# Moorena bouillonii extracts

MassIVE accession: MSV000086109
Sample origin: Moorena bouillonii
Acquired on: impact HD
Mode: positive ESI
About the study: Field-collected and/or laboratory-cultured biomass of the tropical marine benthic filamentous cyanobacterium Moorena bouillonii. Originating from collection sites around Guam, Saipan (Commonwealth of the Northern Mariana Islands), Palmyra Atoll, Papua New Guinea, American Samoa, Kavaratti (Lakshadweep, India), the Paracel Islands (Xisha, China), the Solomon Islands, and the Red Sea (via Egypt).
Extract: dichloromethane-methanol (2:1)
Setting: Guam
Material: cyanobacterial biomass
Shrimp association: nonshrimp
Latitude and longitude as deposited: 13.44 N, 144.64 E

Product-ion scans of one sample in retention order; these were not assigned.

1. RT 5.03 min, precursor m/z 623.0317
623.032:100 540.004:95 477.986:34 558.015:29 393.964:22 475.989:20 455.983:18 413.970:13 415.965:12 331.944:11 541.007:9 351.951:7 289.932:6 457.979:6

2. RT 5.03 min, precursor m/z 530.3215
530.320:100 496.372:29 111.016:20 410.297:16 497.376:8 489.372:6 362.237:6 121.039:5 498.388:4 490.372:3 494.357:3 112.021:3 411.302:3 299.185:2

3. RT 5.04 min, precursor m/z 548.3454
512.368:100 426.292:52 513.371:46 427.294:19 546.413:13 514.384:9 460.341:8 207.085:7 306.156:6 492.353:6 383.247:5 428.301:5 170.130:5 545.428:5

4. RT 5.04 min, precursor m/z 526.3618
488.367:100 111.016:44 489.370:34 121.038:14 339.197:10 490.377:9 297.185:7 112.019:6 485.377:6 341.200:4 122.042:4 135.056:3 494.354:3 107.058:3

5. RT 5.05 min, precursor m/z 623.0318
623.032:100 540.004:87 477.986:34 558.015:28 393.963:20 475.989:18 455.983:18 413.970:14 415.966:12 541.006:10 331.943:10 351.951:8 457.979:6 289.931:5

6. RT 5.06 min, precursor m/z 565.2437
565.242:100 503.241:26 521.254:21 494.359:16 496.368:15 504.246:12 492.209:12 522.257:12 537.252:8 288.145:7 495.362:7 528.369:6 526.343:6 410.295:5

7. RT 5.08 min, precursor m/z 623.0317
623.031:100 540.004:95 477.985:37 558.015:33 475.989:23 393.964:22 455.982:20 413.971:15 415.966:14 331.943:12 541.006:11 351.952:9 289.931:8 457.977:7

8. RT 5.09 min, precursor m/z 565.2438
565.243:100 503.239:37 521.251:34 496.378:30 492.211:19 504.248:16 410.302:15 494.354:15 532.347:11 452.222:11 538.251:10 493.255:9 537.251:9 522.256:9

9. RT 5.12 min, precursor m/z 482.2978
364.313:100 365.318:29 446.317:14 400.293:11 366.318:4 401.299:3 447.320:3 95.057:2

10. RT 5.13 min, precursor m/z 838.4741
156.079:100 243.155:46 100.082:45 182.098:40 213.141:33 128.080:30 838.472:21 836.489:17 116.042:17 201.104:14 717.394:13 570.319:12 774.919:12 812.481:11

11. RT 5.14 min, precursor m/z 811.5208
811.521:100 737.446:60 597.325:32 413.209:25 243.070:22 738.453:20 495.289:17 681.416:14 527.280:12 794.518:11 793.511:11 639.367:9 453.205:9 525.296:9

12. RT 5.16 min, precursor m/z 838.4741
156.080:100 182.097:75 243.156:74 213.142:51 128.081:51 100.083:50 838.475:47 836.485:38 774.922:25 775.426:25 116.044:18 717.393:18 244.158:18 775.921:16

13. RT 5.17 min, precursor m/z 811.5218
737.446:100 811.524:86 738.449:39 495.290:22 453.201:21 597.327:18 243.067:13 739.450:11 569.290:10 156.079:9 598.333:8 510.266:7 454.205:7 667.405:7

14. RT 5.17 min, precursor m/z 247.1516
124.061:100 148.063:25 165.092:12 125.062:7 107.034:4

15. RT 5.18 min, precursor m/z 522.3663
486.388:100 400.312:48 487.390:33 401.316:10 488.395:6

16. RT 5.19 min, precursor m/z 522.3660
486.388:100 400.312:46 487.392:33 401.313:11 488.395:4

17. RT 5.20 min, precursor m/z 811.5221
811.522:100 737.444:56 495.293:33 738.452:19 569.290:18 597.323:16 453.203:16 243.069:13 413.212:12 739.450:12 527.286:12 639.378:10 681.420:9 653.387:9

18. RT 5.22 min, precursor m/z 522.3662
486.388:100 400.312:46 487.391:30 401.316:13 488.394:5

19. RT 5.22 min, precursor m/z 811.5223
811.522:100 495.290:66 737.447:54 569.293:26 738.455:20 584.315:18 637.389:18 486.391:16 496.292:14 453.200:12 653.385:12 739.456:10 793.507:10 709.411:9

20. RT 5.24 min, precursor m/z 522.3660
486.388:100 400.312:52 487.391:31 401.315:13 488.395:5

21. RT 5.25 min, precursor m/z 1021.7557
486.388:100 522.366:54 487.393:28 523.370:17 524.362:16 488.394:4 525.360:3

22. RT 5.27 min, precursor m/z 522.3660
486.388:100 400.312:48 487.391:27 401.316:11 488.394:4

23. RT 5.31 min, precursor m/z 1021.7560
486.388:100 522.365:53 487.392:30 524.362:19 523.369:18 488.396:4 525.373:3 400.313:3

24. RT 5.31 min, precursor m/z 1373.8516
830.477:100 847.482:72 831.479:46 848.482:34 156.079:29 798.507:15 832.475:14 588.305:11 213.144:11 849.484:10 799.505:9 846.476:9 803.494:7 605.313:7

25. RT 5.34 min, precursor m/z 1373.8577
830.478:100 847.479:78 831.481:52 848.485:41 156.079:29 798.505:22 213.142:21 849.485:17 832.481:17 243.156:12 799.509:11 846.470:11 814.493:9 816.521:9

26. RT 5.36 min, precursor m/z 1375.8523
830.479:100 847.481:82 831.480:49 848.483:37 156.079:32 869.462:23 798.509:22 870.465:20 213.142:18 832.489:14 849.478:14 182.098:11 799.509:10 816.510:10

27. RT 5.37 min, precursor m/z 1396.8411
869.464:100 870.467:60 871.465:17 872.468:6 1396.837:4 156.081:4 1393.812:3 806.469:3 831.478:3 830.477:2

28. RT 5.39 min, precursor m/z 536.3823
500.404:100 414.328:44 501.407:33 415.332:12 502.411:5 416.335:2

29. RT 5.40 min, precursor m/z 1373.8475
847.480:100 830.480:81 848.483:58 156.080:35 869.457:32 831.482:29 213.143:29 849.486:17 182.099:15 798.508:15 803.495:14 832.475:13 799.510:11 280.180:11

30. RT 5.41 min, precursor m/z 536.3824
500.404:100 414.328:42 501.406:33 415.330:11 502.408:6 536.381:2

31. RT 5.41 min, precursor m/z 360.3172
105.041:100 360.317:33 122.070:21 106.045:9 256.248:6 103.025:3 81.037:2

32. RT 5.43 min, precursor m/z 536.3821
500.404:100 414.328:44 501.408:34 415.332:13 502.410:5

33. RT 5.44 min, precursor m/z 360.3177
105.041:100 360.316:31 122.070:14 106.045:5 256.247:4 79.022:2 123.074:2

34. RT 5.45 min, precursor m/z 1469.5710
1469.572:100 471.251:10 870.481:9 470.246:5 871.469:5

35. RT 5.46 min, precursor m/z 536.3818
500.404:100 414.328:50 501.408:35 415.332:13 502.411:6

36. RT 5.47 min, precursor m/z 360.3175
105.041:100 360.319:25 122.070:20 106.044:8 256.246:5 103.025:5 79.020:3

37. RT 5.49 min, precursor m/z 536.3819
500.404:100 414.327:43 501.407:35 415.332:13 502.410:6

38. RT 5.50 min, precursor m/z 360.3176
105.041:100 360.317:34 122.070:12 106.045:6 256.248:6 103.026:4 123.076:3 95.056:2

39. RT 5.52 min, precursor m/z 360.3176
105.041:100 360.319:21 122.070:16 256.249:8 106.045:6 95.054:3 103.025:2 79.024:2

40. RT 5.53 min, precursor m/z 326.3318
326.331:100 256.249:52 257.253:7 158.131:4 102.062:3 172.151:2 74.026:2 130.096:1 324.315:1 284.278:1 282.306:1 144.112:1

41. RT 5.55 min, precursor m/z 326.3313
326.332:100 256.249:43 257.253:7 158.131:2 144.114:2 102.061:2 88.045:2 284.282:1 172.150:1

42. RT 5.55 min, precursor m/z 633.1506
633.150:100 357.059:14 356.060:10 355.060:9 301.049:7 287.000:7 299.048:6 223.048:5 225.029:5 631.465:5 224.048:5 283.035:4 361.019:4 559.260:4

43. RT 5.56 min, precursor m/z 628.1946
355.061:100 223.047:42 299.049:37 284.997:31 356.061:29 225.028:26 359.020:19 625.034:16 371.094:15 357.057:14 266.984:14 300.051:12 286.001:12 281.039:11

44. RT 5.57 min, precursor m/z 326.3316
326.331:100 256.249:49 257.252:7 102.062:4 88.045:3 172.147:2 158.133:2 144.114:1 116.079:1 74.028:1 258.257:1

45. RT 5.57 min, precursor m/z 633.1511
633.151:100 357.060:13 355.060:11 223.047:9 356.059:9 299.048:7 285.998:4 284.997:4 301.049:4 361.015:4 358.058:4 300.053:4 286.999:3 225.027:3

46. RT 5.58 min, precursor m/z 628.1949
355.061:100 299.050:51 223.046:41 284.996:38 356.061:29 225.026:28 359.019:28 371.092:18 300.052:15 357.058:15 281.038:14 266.983:12 429.083:11 360.021:10

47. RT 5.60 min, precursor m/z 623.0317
623.032:100 540.004:94 477.985:37 558.015:32 475.990:24 393.963:22 455.982:19 415.967:15 413.971:13 331.943:11 541.006:10 351.951:8 457.978:7 289.930:7

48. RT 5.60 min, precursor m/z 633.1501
633.150:100 357.060:13 356.062:8 355.063:7 223.046:6 299.051:6 301.050:5 225.041:5 284.997:4 358.060:4 373.090:4 361.018:4 300.053:3 285.996:3

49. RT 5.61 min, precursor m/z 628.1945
355.061:100 223.047:50 299.051:44 284.997:39 356.062:38 225.027:26 359.019:25 357.059:23 371.094:22 281.038:15 300.053:12 224.048:11 266.986:11 429.083:10

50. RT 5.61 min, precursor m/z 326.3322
326.332:100 256.249:46 257.254:8 116.081:2 102.063:2 130.098:2 158.130:2 88.044:1 111.051:1 95.055:1 149.109:1 153.030:1

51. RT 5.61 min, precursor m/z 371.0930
284.996:100 266.985:38 268.964:33 299.049:31 286.998:17 91.027:14 286.000:14 269.965:13 267.986:13 283.021:13 303.011:13 73.015:12 281.039:12 149.020:10

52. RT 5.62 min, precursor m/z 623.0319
623.031:100 540.004:93 477.986:37 558.015:31 475.990:23 393.963:22 455.983:18 413.970:16 331.944:13 415.967:13 541.008:10 351.950:9 289.931:7 457.980:6

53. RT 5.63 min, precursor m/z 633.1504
633.150:100 357.060:17 223.047:9 356.061:8 301.049:8 355.060:7 299.051:7 300.052:6 286.994:5 225.041:4 358.061:4 225.031:4 361.018:4 224.047:4

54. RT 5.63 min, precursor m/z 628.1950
355.061:100 223.046:57 299.049:52 284.996:40 359.021:29 356.061:29 225.026:28 357.059:20 371.093:20 224.046:13 285.997:12 300.053:12 281.038:11 429.083:11

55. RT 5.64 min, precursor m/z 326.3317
326.332:100 256.250:51 257.253:8 158.132:3 102.064:2 88.044:2 116.081:1 130.097:1 144.116:1 284.285:1

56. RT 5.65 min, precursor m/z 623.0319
623.032:100 540.004:86 477.985:36 558.015:30 393.963:21 475.989:21 455.982:18 413.970:14 415.965:13 331.943:12 541.005:10 351.951:8 289.931:7 457.979:6

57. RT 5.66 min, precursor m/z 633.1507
633.150:100 357.058:13 356.064:8 355.060:8 301.047:7 223.046:6 286.995:5 299.049:5 373.092:5 225.043:5 358.057:4 284.996:4 361.019:4 285.997:4

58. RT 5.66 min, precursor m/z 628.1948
355.060:100 223.047:53 299.050:48 284.997:35 356.063:34 359.020:27 225.027:24 357.061:21 371.093:16 300.051:15 281.039:15 285.997:13 266.985:11 360.019:10

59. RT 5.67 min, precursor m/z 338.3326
256.249:100 338.333:16 257.252:14 134.070:4 116.076:3

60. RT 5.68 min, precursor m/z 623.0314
623.032:100 540.004:90 477.985:37 558.015:29 475.989:22 393.963:21 455.982:18 413.970:13 415.966:12 331.944:11 541.006:9 351.951:8 457.979:6 290.914:6

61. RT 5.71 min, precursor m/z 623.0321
623.032:100 540.004:95 477.985:37 558.015:32 475.990:23 393.964:22 455.983:19 413.971:15 415.966:15 331.944:12 541.008:10 351.951:10 457.979:7 289.932:6

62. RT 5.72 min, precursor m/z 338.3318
256.249:100 338.331:28 257.253:19 134.073:7 125.069:4 83.054:3

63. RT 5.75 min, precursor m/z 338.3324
256.250:100 134.071:26 338.331:23 257.250:10 114.062:9 137.108:9 93.037:7 135.090:7 97.073:7 100.043:6 111.053:6 135.076:5 267.180:5 97.039:5

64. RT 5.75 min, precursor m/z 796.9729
156.078:100 669.366:92 796.975:64 213.143:59 128.080:57 182.097:56 554.307:45 157.083:33 100.084:30 670.362:30 733.410:23 346.184:20 711.413:19 469.244:19

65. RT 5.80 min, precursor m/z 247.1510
124.061:100 148.064:33 125.065:12 165.092:10 107.031:6 149.064:5

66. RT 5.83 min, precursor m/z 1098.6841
156.079:100 1098.681:34 812.462:32 128.081:29 213.141:28 1080.680:19 154.009:16 813.468:16 416.162:14 397.300:13 331.101:13 794.464:12 308.152:11 157.082:11

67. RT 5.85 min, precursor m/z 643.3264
471.279:100 507.255:97 543.236:50 508.260:41 472.283:28 545.230:27 203.098:26 509.256:25 544.239:20 363.169:19 374.186:16 643.329:10 291.145:9 399.147:9

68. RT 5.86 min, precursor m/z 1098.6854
156.079:100 213.142:41 1098.685:33 812.469:28 794.455:22 154.009:21 1080.681:21 397.296:17 813.480:15 416.159:15 570.297:15 128.082:14 290.141:11 243.159:10

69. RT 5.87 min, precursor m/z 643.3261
471.279:100 507.255:91 543.232:39 545.234:28 508.260:28 472.282:27 203.098:22 509.255:21 363.168:19 374.185:16 544.238:13 364.175:9 410.161:8 643.327:6

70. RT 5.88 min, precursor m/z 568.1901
237.064:100 299.050:95 355.061:67 223.047:40 284.997:34 281.039:30 238.064:29 225.026:28 300.051:25 356.062:24 357.057:17 167.034:16 301.046:14 149.021:13

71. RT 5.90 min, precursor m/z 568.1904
237.063:100 299.050:80 355.061:53 223.046:40 284.998:29 281.038:25 225.027:22 238.063:20 356.061:19 300.049:16 301.049:15 239.061:11 167.033:11 371.092:10

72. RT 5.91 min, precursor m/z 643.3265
507.255:100 471.278:80 543.235:39 203.099:26 363.168:25 509.257:25 545.235:24 508.259:24 472.283:23 374.187:14 544.240:14 643.326:9 283.250:8 546.238:7

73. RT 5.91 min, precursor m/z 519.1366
299.049:100 149.022:46 281.037:37 300.051:35 167.033:34 344.969:26 239.078:16 147.043:16 225.025:14 359.018:13 517.424:12 283.020:11 415.030:11 282.040:10

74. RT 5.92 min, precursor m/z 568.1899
237.063:100 299.050:83 355.061:55 223.046:37 225.026:28 281.038:26 284.997:25 238.064:21 356.062:20 300.050:19 359.020:12 301.047:11 167.034:10 266.984:10

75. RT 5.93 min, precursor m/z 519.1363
299.050:100 167.034:30 149.021:30 300.049:25 281.038:24 344.966:22 301.049:13 73.013:12 359.019:11 147.043:10 225.026:10 283.021:9 282.038:9 239.079:8

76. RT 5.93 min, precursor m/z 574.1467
574.145:100 301.050:13 571.464:11 239.061:11 358.058:9 237.064:8 286.997:7 357.062:7 302.050:7 238.065:7 240.063:6 225.025:6 572.466:6 284.999:5

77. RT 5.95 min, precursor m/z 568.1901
237.063:100 299.049:81 355.060:54 223.047:35 284.998:26 281.038:24 300.049:23 225.027:22 238.063:20 356.061:18 415.030:13 357.061:13 239.063:12 301.049:11

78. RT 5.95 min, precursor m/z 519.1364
299.050:100 149.021:61 167.034:43 281.039:43 344.966:40 300.050:36 482.391:22 147.042:20 301.047:17 359.018:15 483.400:14 225.027:13 283.027:13 239.077:12

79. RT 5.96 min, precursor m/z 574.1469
574.146:100 301.047:9 237.065:8 357.059:8 300.054:8 239.061:7 358.056:6 572.034:6 571.471:6 286.990:5 571.441:5 299.051:5 302.048:4 572.468:4

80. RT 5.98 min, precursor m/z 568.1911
237.063:100 299.049:83 355.060:48 223.046:29 284.997:24 225.027:24 281.039:22 238.065:20 300.049:19 356.062:18 357.060:13 73.014:11 224.046:10 301.048:10

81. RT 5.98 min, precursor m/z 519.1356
299.050:100 167.034:35 300.050:31 281.038:30 482.393:27 344.970:22 149.020:18 239.079:14 517.422:14 326.955:11 73.012:11 359.019:10 419.317:10 483.398:10

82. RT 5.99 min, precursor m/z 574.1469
574.144:100 571.462:30 239.060:22 357.056:16 237.060:15 301.053:14 572.534:12 80.917:12 572.476:11 238.060:10 225.039:10 515.416:8

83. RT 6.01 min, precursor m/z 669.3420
533.273:100 535.271:30 534.277:25 203.097:17 425.164:11 436.181:8 536.274:7 497.297:7 569.253:6 311.284:5 605.358:5 283.251:4 571.250:4 427.164:4

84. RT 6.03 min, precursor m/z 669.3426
533.273:100 535.271:29 534.276:29 203.097:21 425.164:14 536.276:11 436.182:7 497.296:7 569.250:6 311.285:6 353.143:5 283.249:4 605.355:4 498.296:4

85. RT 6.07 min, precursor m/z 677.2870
505.239:100 577.197:80 541.218:69 579.193:66 506.245:36 543.217:31 469.262:31 203.098:28 397.132:28 578.199:26 542.219:23 507.238:21 580.198:18 677.287:12

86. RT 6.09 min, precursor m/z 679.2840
505.242:100 541.218:78 577.198:71 579.194:65 543.215:50 203.098:35 507.241:31 397.130:31 580.198:27 578.201:26 506.243:26 581.188:24 542.222:23 469.262:22

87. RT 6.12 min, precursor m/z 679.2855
505.243:100 577.196:89 541.219:72 579.191:72 543.217:57 203.097:55 578.201:37 507.240:34 506.242:33 469.265:30 581.192:27 397.134:27 408.150:25 542.222:25

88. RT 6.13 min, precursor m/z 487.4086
487.410:100 291.183:24 485.387:13 485.361:9 283.253:8 453.301:8 292.184:7 370.245:6 375.204:5 484.468:5

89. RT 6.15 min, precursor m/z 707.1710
707.171:100 355.062:13 357.063:10 299.052:8 569.230:8 223.049:8 225.040:7 359.017:6 356.063:5 568.242:5 361.023:5 570.235:5 373.088:4 291.163:4

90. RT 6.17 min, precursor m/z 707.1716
707.170:100 355.059:16 357.057:16 356.062:11 301.050:9 299.050:8 358.060:8 361.018:7 373.090:7 300.050:6 431.082:6 223.046:6 371.094:6 73.013:6

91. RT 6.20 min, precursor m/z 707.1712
707.170:100 357.061:18 355.063:10 356.062:9 284.997:8 360.020:7 299.048:6 223.048:6 301.048:5 359.020:5 225.044:5 361.019:5 300.053:4 358.060:4
